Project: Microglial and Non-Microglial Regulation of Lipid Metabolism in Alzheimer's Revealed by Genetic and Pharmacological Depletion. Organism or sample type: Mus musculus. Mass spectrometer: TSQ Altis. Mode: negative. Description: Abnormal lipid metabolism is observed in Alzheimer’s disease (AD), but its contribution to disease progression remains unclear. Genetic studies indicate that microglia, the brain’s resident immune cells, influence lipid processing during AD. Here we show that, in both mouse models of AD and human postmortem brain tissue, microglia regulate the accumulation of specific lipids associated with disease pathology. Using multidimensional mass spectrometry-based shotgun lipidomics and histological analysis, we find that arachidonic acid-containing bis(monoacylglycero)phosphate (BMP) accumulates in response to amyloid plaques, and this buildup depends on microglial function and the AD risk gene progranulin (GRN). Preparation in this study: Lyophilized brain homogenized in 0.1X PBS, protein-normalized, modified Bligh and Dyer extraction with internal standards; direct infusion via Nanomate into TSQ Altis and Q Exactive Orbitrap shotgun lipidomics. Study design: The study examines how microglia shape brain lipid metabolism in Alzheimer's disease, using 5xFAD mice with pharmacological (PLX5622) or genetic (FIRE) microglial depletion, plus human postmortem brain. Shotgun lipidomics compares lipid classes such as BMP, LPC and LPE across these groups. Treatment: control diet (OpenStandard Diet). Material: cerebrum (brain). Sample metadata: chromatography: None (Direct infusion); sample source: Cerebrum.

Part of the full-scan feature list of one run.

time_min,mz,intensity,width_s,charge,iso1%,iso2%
0.23,671.3,6.1e4,6,-,-,-
0.23,662.5,6.1e4,14,-,-,-
0.23,937.8,5.8e4,10,-,-,-
0.23,985.8,5.5e4,10,-,-,-
0.23,688.1,5.3e4,13,-,-,-
0.23,689.8,5.3e4,16,-,-,-
0.23,915.6,5.2e4,11,-,-,-
0.23,673.3,5.0e4,14,-,-,-
0.23,951.9,4.7e4,12,-,-,-
0.23,674.2,4.6e4,6,-,-,-
0.23,669.6,4.5e4,18,-,-,-
0.23,964.0,4.1e4,6,-,-,-
0.23,698.3,3.8e4,8,-,-,-
0.24,752.5,7.9e4,5,-,-,-
0.24,754.4,7.7e4,6,-,-,-
0.24,851.6,7.5e4,9,-,-,-
0.24,780.5,7.5e4,10,-,-,-
0.24,890.8,7.4e4,11,-,-,-
0.24,773.0,7.0e4,8,-,-,-
0.24,787.5,7.0e4,6,-,-,-
0.24,719.6,6.7e4,6,-,-,-
0.24,871.9,6.4e4,10,-,-,-
0.24,892.2,6.3e4,7,-,-,-
0.24,603.0,6.3e4,14,-,-,-
0.24,753.4,6.2e4,6,-,-,-
0.24,828.6,6.2e4,11,-,-,-
0.24,783.3,6.1e4,6,-,-,-
0.24,722.8,6.1e4,11,-,-,-
0.24,711.9,6.0e4,8,-,-,-
0.24,732.1,5.6e4,7,-,-,-
0.24,713.0,5.4e4,8,-,-,-
0.24,948.9,5.3e4,9,-,-,-
0.24,973.9,5.2e4,12,-,-,-
0.24,655.0,5.2e4,14,-,-,-
0.24,672.2,5.1e4,5,-,-,-
0.24,639.3,4.8e4,9,-,-,-
0.24,913.0,4.7e4,15,-,-,-
0.24,979.4,4.7e4,14,-,-,-
0.24,614.9,4.6e4,10,-,-,-
0.24,727.7,4.4e4,11,-,-,-
0.24,900.4,3.9e4,6,-,-,-
0.24,643.6,3.3e4,4,-,-,-
0.25,816.0,8.7e4,5,-,-,-
0.25,775.5,8.3e4,16,-,-,-
0.25,845.0,8.2e4,6,-,-,-
0.25,937.3,7.8e4,9,1,64,-
0.25,692.9,7.7e4,10,-,-,-
0.25,808.7,7.5e4,17,-,-,-
0.25,843.0,7.2e4,13,-,-,-
0.25,803.1,6.9e4,14,-,-,-
0.25,797.4,6.8e4,7,-,-,-
0.25,748.9,6.8e4,6,-,-,-
0.25,764.3,6.7e4,6,-,-,-
0.25,977.0,6.6e4,12,1,89,-
0.25,804.0,6.6e4,14,-,-,-
0.25,620.9,6.5e4,21,-,-,-
0.25,809.7,6.5e4,8,-,-,-
0.25,745.3,6.4e4,14,-,-,-
0.25,907.7,6.1e4,6,-,-,-
0.25,820.2,6.0e4,17,-,-,-
0.25,706.0,5.9e4,14,-,-,-
0.25,624.8,5.9e4,8,-,-,-
0.25,930.8,5.8e4,8,-,-,-
0.25,811.2,5.8e4,4,-,-,-
0.25,893.8,5.8e4,9,-,-,-
0.25,619.8,5.7e4,6,-,-,-
0.25,666.5,5.7e4,7,-,-,-
0.25,829.0,5.6e4,14,-,-,-
0.25,945.2,5.5e4,6,-,-,-
0.25,974.9,5.4e4,5,-,-,-
0.25,959.3,5.2e4,4,1,88,-
0.25,905.5,5.2e4,6,-,-,-
0.25,882.1,5.0e4,9,-,-,-
0.25,684.3,5.0e4,5,-,-,-
0.25,743.4,4.7e4,10,-,-,-
0.27,759.1,8.2e4,7,-,-,-
0.27,734.9,8.1e4,13,-,-,-
0.27,964.9,7.8e4,10,1,75,-
0.27,887.1,7.1e4,7,-,-,-
0.27,988.9,6.6e4,11,1,68,-
0.27,842.5,6.5e4,6,-,-,-
0.27,832.0,6.5e4,8,-,-,-
0.27,729.4,6.3e4,6,-,-,-
0.27,767.9,6.3e4,10,-,-,-
0.27,938.9,6.2e4,13,-,-,-
0.27,864.3,5.9e4,13,-,-,-
0.27,880.6,5.8e4,6,-,-,-
0.27,763.6,5.3e4,5,-,-,-
0.27,771.6,5.3e4,12,-,-,-
0.27,785.0,5.3e4,8,-,-,-
0.27,995.9,5.2e4,8,-,-,-
0.27,970.0,5.1e4,13,-,-,-
0.27,625.8,5.0e4,9,-,-,-
0.27,672.0,4.8e4,9,-,-,-
0.27,624.0,4.7e4,13,-,-,-
0.27,910.9,4.5e4,10,-,-,-
0.27,913.5,4.5e4,13,-,-,-
0.27,867.4,4.5e4,4,-,-,-
0.27,640.3,4.4e4,9,-,-,-
0.27,642.8,4.2e4,5,-,-,-
0.27,651.8,4.0e4,13,-,-,-
0.27,603.5,3.5e4,23,-,-,-
0.27,999.5,3.1e4,6,-,-,-
0.28,847.1,9.7e4,9,-,-,-
0.28,933.8,8.5e4,3,1,62,-
0.28,909.1,8.4e4,10,1,76,-
0.28,781.0,8.0e4,10,-,-,-
0.28,791.9,8.0e4,14,-,-,-
0.28,670.6,7.3e4,14,-,-,-
0.28,877.3,7.3e4,7,-,-,-
0.28,628.8,7.1e4,6,-,-,-
0.28,947.9,6.9e4,12,-,-,-
0.28,962.7,6.7e4,6,-,-,-
0.28,638.9,6.7e4,15,-,-,-
0.28,743.8,6.6e4,15,-,-,-
0.28,622.9,6.6e4,14,-,-,-
0.28,986.6,6.4e4,9,-,-,-
0.28,765.6,6.4e4,11,-,-,-
0.28,991.7,6.3e4,16,1,71,-
0.28,729.9,6.2e4,18,-,-,-
0.28,994.1,6.1e4,6,-,-,-
0.28,935.9,6.1e4,10,-,-,-
0.28,792.5,6.0e4,6,-,-,-
0.28,981.4,5.8e4,2,1,79,-
0.28,916.6,5.8e4,14,-,-,-
0.28,839.2,5.7e4,7,-,-,-
0.28,731.5,5.7e4,8,-,-,-
0.28,868.3,5.5e4,15,-,-,-
0.28,870.2,5.5e4,6,-,-,-
0.28,711.6,5.5e4,8,-,-,-
0.28,912.0,5.4e4,6,-,-,-
0.28,784.7,5.3e4,7,-,-,-
0.28,667.2,5.3e4,12,-,-,-
0.28,918.2,5.2e4,6,-,-,-
0.28,904.1,5.2e4,18,-,-,-
0.28,651.0,5.2e4,4,-,-,-
0.28,919.3,5.0e4,3,-,-,-
0.28,968.6,5.0e4,8,-,-,-
0.28,875.5,4.6e4,17,-,-,-
0.28,646.0,4.5e4,22,-,-,-
0.28,664.1,4.5e4,12,-,-,-
0.28,641.4,4.4e4,8,-,-,-
0.28,611.5,3.6e4,14,-,-,-
0.29,848.5,9.6e4,5,1,49,-
0.29,914.6,7.2e4,12,-,-,-
0.29,907.0,7.1e4,8,-,-,-
0.29,849.9,7.0e4,10,-,-,-
0.29,778.9,6.8e4,11,1,70,-
0.29,855.8,6.8e4,9,-,-,-
0.29,899.0,6.7e4,15,-,-,-
0.29,782.9,6.6e4,3,-,-,-
0.29,713.4,6.3e4,8,-,-,-
0.29,707.4,6.0e4,8,-,-,-
0.29,953.1,6.0e4,9,-,-,-
0.29,970.7,6.0e4,4,-,-,-
0.29,644.9,6.0e4,15,-,-,-
0.29,922.1,5.7e4,5,-,-,-
0.29,854.9,5.6e4,6,-,-,-
0.29,957.0,5.0e4,16,-,-,-
0.29,993.1,4.4e4,3,-,-,-
0.29,656.4,4.2e4,3,-,-,-
0.29,605.6,3.9e4,15,-,-,-
0.31,701.0,8.1e4,12,-,-,-
0.31,774.8,7.8e4,8,-,-,-
0.31,704.9,7.4e4,10,-,-,-
0.31,653.0,6.5e4,24,-,-,-
0.31,909.8,6.5e4,20,-,-,-
0.31,702.9,6.4e4,8,-,-,-
0.31,663.5,6.2e4,12,-,-,-
0.31,635.2,6.2e4,6,1,61,-
0.31,777.7,5.8e4,4,-,-,-
0.31,712.5,5.6e4,4,-,-,-
0.31,840.0,5.5e4,4,-,-,-
0.31,628.0,3.8e4,8,-,-,-
0.31,626.3,2.3e4,5,-,-,-
0.32,703.6,5.8e4,6,-,-,-
0.32,630.5,4.9e4,14,-,-,-
0.33,883.6,8.4e4,10,1,80,-
0.33,740.5,8.0e4,9,-,-,-
0.33,818.4,7.8e4,10,1,58,-
0.33,816.9,7.1e4,6,-,-,-
0.33,887.7,7.1e4,21,-,-,-
0.33,866.4,6.4e4,5,-,-,-
0.33,621.5,5.9e4,14,-,-,-
0.33,814.1,5.5e4,4,-,-,-
0.33,863.8,5.1e4,19,-,-,-
0.33,875.2,5.0e4,18,-,-,-
0.33,858.9,4.8e4,3,-,-,-
0.33,660.0,4.6e4,4,-,-,-
0.33,881.4,4.5e4,11,-,-,-
0.33,623.4,3.8e4,8,-,-,-
0.33,946.0,3.7e4,18,-,-,-
0.35,678.4,3.1e5,5,1,41,23
0.35,885.6,2.0e5,10,-,-,-
0.35,744.7,1.4e5,5,-,-,-
0.35,737.5,9.3e4,17,-,-,-
0.35,810.4,7.9e4,11,1,76,-
0.35,681.5,7.3e4,4,-,-,-
0.35,682.4,6.6e4,7,-,-,-
0.35,674.6,6.4e4,2,-,-,-
0.35,809.5,6.4e4,5,-,-,-
0.35,742.5,6.2e4,7,-,-,-
0.35,676.2,5.6e4,4,-,-,-
0.35,619.2,5.3e4,6,-,-,-
0.35,602.1,4.8e4,6,-,-,-
0.35,612.5,4.7e4,5,-,-,-
0.35,617.9,4.7e4,10,-,-,-
0.35,799.7,4.2e4,6,-,-,-
0.35,668.4,4.1e4,4,-,-,-
0.35,609.2,4.1e4,6,-,-,-
0.35,616.5,3.6e4,5,-,-,-
0.35,610.1,3.1e4,18,-,-,-
0.35,607.2,3.1e4,18,-,-,-
0.36,686.5,2.9e5,5,-,-,-
0.36,748.5,1.3e5,4,-,-,-
0.36,750.6,1.1e5,4,1,65,-
0.36,954.3,6.7e4,7,1,73,-
0.36,736.9,6.5e4,4,-,-,-
0.36,688.4,6.5e4,6,-,-,-
0.36,952.8,5.9e4,6,1,57,-
0.36,863.3,5.6e4,15,-,-,-
0.36,823.5,5.5e4,9,-,-,-
0.36,616.0,4.3e4,18,-,-,-
0.36,881.1,4.3e4,17,-,-,-
0.36,733.5,3.9e4,4,-,-,-
0.36,671.4,3.8e4,3,-,-,-
0.37,767.5,1.3e5,3,-,-,-
0.37,833.6,1.1e5,7,-,-,-
0.37,747.7,1.1e5,20,-,-,-
0.37,832.5,9.6e4,6,-,-,-
0.37,894.8,7.4e4,6,-,-,-
0.37,764.3,7.2e4,5,-,-,-
0.37,757.9,7.1e4,9,-,-,-
0.37,891.6,6.2e4,8,-,-,-
0.37,839.7,5.7e4,4,-,-,-
0.37,890.4,5.4e4,8,-,-,-
0.37,904.8,5.2e4,8,-,-,-
0.37,690.2,4.3e4,4,-,-,-
0.37,694.5,3.7e4,6,-,-,-
0.37,650.0,3.2e4,7,-,-,-
0.37,660.4,3.1e4,9,-,-,-
0.39,794.6,1.4e5,6,-,-,-
0.39,798.5,8.1e4,5,-,-,-
0.39,719.5,7.6e4,6,-,-,-
0.39,639.4,7.5e4,6,-,-,-
0.39,793.0,6.8e4,5,-,-,-
0.39,713.1,6.5e4,4,-,-,-
0.39,723.2,5.4e4,6,-,-,-
0.39,864.8,5.3e4,6,-,-,-
0.39,654.0,4.9e4,6,-,-,-
0.39,800.7,4.9e4,10,-,-,-
0.39,951.6,4.8e4,9,-,-,-
0.39,850.4,4.2e4,4,-,-,-
0.39,958.7,3.7e4,8,-,-,-
0.40,790.7,2.4e5,3,1,53,-
0.40,796.3,9.3e4,4,1,70,-
0.40,708.4,9.3e4,7,-,-,-
0.40,786.6,8.4e4,5,-,-,-
0.40,806.3,8.2e4,8,-,-,-
0.40,787.6,7.3e4,6,-,-,-
0.40,709.3,7.0e4,9,-,-,-
0.40,714.8,6.7e4,6,-,-,-
0.40,727.5,5.9e4,19,-,-,-
0.40,801.5,5.5e4,6,-,-,-
0.40,977.1,5.3e4,6,1,70,-
0.40,969.0,5.2e4,5,-,-,-
0.40,797.9,5.2e4,6,-,-,-
0.40,636.2,5.1e4,5,-,-,-
0.40,627.2,4.9e4,10,-,-,-
0.40,879.3,4.8e4,4,-,-,-
0.40,628.3,4.6e4,6,-,-,-
0.40,857.8,4.3e4,12,-,-,-
0.40,967.4,3.8e4,7,-,-,-
0.40,635.0,3.7e4,18,-,-,-
0.40,926.9,2.6e4,2,-,-,-
0.40,966.4,2.5e4,12,-,-,-
0.41,834.6,4.4e5,5,-,-,-
0.41,745.3,9.4e4,8,-,-,-
0.41,889.4,6.1e4,6,-,-,-
0.41,739.4,5.7e4,21,-,-,-
0.41,664.7,5.0e4,9,-,-,-
0.41,990.6,4.7e4,7,-,-,-
0.41,916.6,4.6e4,6,-,-,-
0.41,921.2,4.1e4,10,-,-,-
0.41,914.4,3.9e4,3,-,-,-
0.41,707.0,3.1e4,6,-,-,-
0.43,601.6,6.3e4,4,-,-,-
0.43,784.6,5.4e4,6,1,76,-
0.43,900.8,5.4e4,6,-,-,-
0.43,892.1,5.4e4,6,-,-,-
0.43,809.8,5.3e4,7,-,-,-
0.43,966.9,5.1e4,5,1,71,-
0.43,800.3,4.7e4,7,-,-,-
0.43,982.2,4.4e4,7,-,-,-
0.43,873.5,4.2e4,14,-,-,-
0.43,899.4,4.1e4,8,-,-,-
0.43,999.5,3.6e4,7,-,-,-
0.43,896.7,3.0e4,2,-,-,-
0.43,897.7,2.9e4,10,-,-,-
0.44,746.4,1.9e5,4,-,-,-
0.44,748.6,1.1e5,9,1,54,-
0.44,742.3,8.0e4,5,-,-,-
0.44,862.8,7.8e4,5,-,-,-
0.44,638.9,5.3e4,12,-,-,-
0.44,740.0,4.7e4,3,-,-,-
0.44,988.3,4.6e4,4,-,-,-
0.44,980.2,4.2e4,10,1,73,-
0.44,870.0,4.1e4,7,-,-,-
0.44,932.1,3.5e4,4,-,-,-
0.44,999.0,2.9e4,10,-,-,-
0.45,857.2,6.6e4,15,-,-,-
0.45,860.4,6.0e4,14,-,-,-
0.45,864.4,5.7e4,6,-,-,-
0.45,631.3,4.7e4,5,-,-,-
0.45,632.3,4.6e4,6,-,-,-
0.45,869.1,4.6e4,9,-,-,-
0.45,827.8,4.5e4,6,-,-,-
0.45,812.1,4.0e4,12,-,-,-
0.45,606.5,3.8e4,5,-,-,-
0.45,626.5,3.7e4,4,-,-,-
0.45,952.4,3.6e4,7,-,-,-
0.45,640.4,3.6e4,6,-,-,-
0.45,985.9,3.4e4,6,-,-,-
0.45,936.8,3.2e4,7,1,60,-
0.45,645.6,3.0e4,8,-,-,-
0.45,929.6,2.7e4,6,-,-,-
0.47,761.5,1.0e5,6,-,-,-
0.47,758.6,9.6e4,3,-,-,-
0.47,762.4,9.1e4,5,-,-,-
0.47,818.6,6.0e4,6,-,-,-
0.47,839.8,3.9e4,20,-,-,-
0.47,843.1,3.8e4,6,-,-,-
0.47,825.3,3.7e4,10,-,-,-
0.47,759.3,3.7e4,8,-,-,-
0.47,704.4,3.3e4,10,-,-,-
0.47,970.4,3.2e4,4,-,-,-
0.47,949.9,2.1e4,4,-,-,-
0.48,701.4,6.9e4,18,-,-,-
0.48,705.5,5.1e4,3,-,-,-
0.48,820.8,4.7e4,10,-,-,-
0.48,814.7,4.7e4,6,-,-,-
0.48,654.4,4.6e4,16,-,-,-
0.48,765.8,4.2e4,5,-,-,-
0.48,772.3,3.9e4,15,-,-,-
0.48,923.8,3.7e4,22,-,-,-
0.48,945.3,3.6e4,6,-,-,-
0.48,907.6,3.5e4,10,-,-,-
0.48,614.7,3.5e4,5,-,-,-
0.48,814.2,3.3e4,10,-,-,-
0.48,878.9,2.8e4,8,-,-,-
0.49,682.9,6.7e4,7,-,-,-
0.49,768.5,5.3e4,16,-,-,-
0.49,692.1,4.9e4,9,-,-,-
0.49,665.4,4.7e4,7,-,-,-
0.49,932.8,4.4e4,5,-,-,-
0.49,867.8,4.1e4,10,-,-,-
0.49,882.7,4.0e4,11,-,-,-
0.49,911.9,3.8e4,16,-,-,-
0.49,871.9,3.7e4,18,-,-,-
0.49,971.2,3.6e4,6,1,79,-
0.49,743.2,3.3e4,7,-,-,-
0.49,848.9,3.0e4,8,-,-,-
0.49,995.4,2.9e4,8,-,-,-
0.49,922.2,2.7e4,11,-,-,-
0.51,678.0,6.7e4,8,-,-,-
0.51,702.4,6.2e4,4,-,-,-
0.51,853.5,5.1e4,10,-,-,-
0.51,621.1,5.0e4,9,-,-,-
0.51,643.1,4.8e4,4,-,-,-
0.51,781.2,4.8e4,6,-,-,-
0.51,816.3,4.5e4,6,-,-,-
0.51,664.3,4.2e4,10,-,-,-
0.51,684.8,4.2e4,14,-,-,-
0.51,672.8,4.1e4,14,-,-,-
0.51,622.1,4.0e4,5,-,-,-
0.51,770.8,3.9e4,16,-,-,-
0.51,650.9,3.8e4,12,-,-,-
0.51,867.5,3.8e4,18,-,-,-
0.51,890.9,3.8e4,5,-,-,-
0.51,631.9,3.4e4,10,-,-,-
0.51,905.9,3.0e4,12,-,-,-
0.51,928.1,3.0e4,6,-,-,-
0.51,670.1,2.9e4,11,-,-,-
0.51,838.2,2.4e4,8,-,-,-
0.51,644.6,2.4e4,19,-,-,-
0.52,885.6,8.3e4,13,-,-,-
0.52,774.4,7.3e4,10,1,74,-
0.52,788.2,6.5e4,13,-,-,-
0.52,760.8,5.2e4,9,-,-,-
0.52,821.8,4.8e4,7,-,-,-
0.52,772.7,4.7e4,5,-,-,-
0.52,961.8,4.7e4,8,-,-,-
0.52,844.3,4.3e4,16,-,-,-
0.52,948.2,4.0e4,4,-,-,-
0.52,897.1,3.5e4,11,-,-,-
0.52,824.2,3.5e4,6,-,-,-
0.52,826.0,3.4e4,6,-,-,-
0.52,956.3,3.3e4,14,-,-,-
0.52,902.1,3.2e4,7,1,87,-
0.52,659.8,3.2e4,10,-,-,-
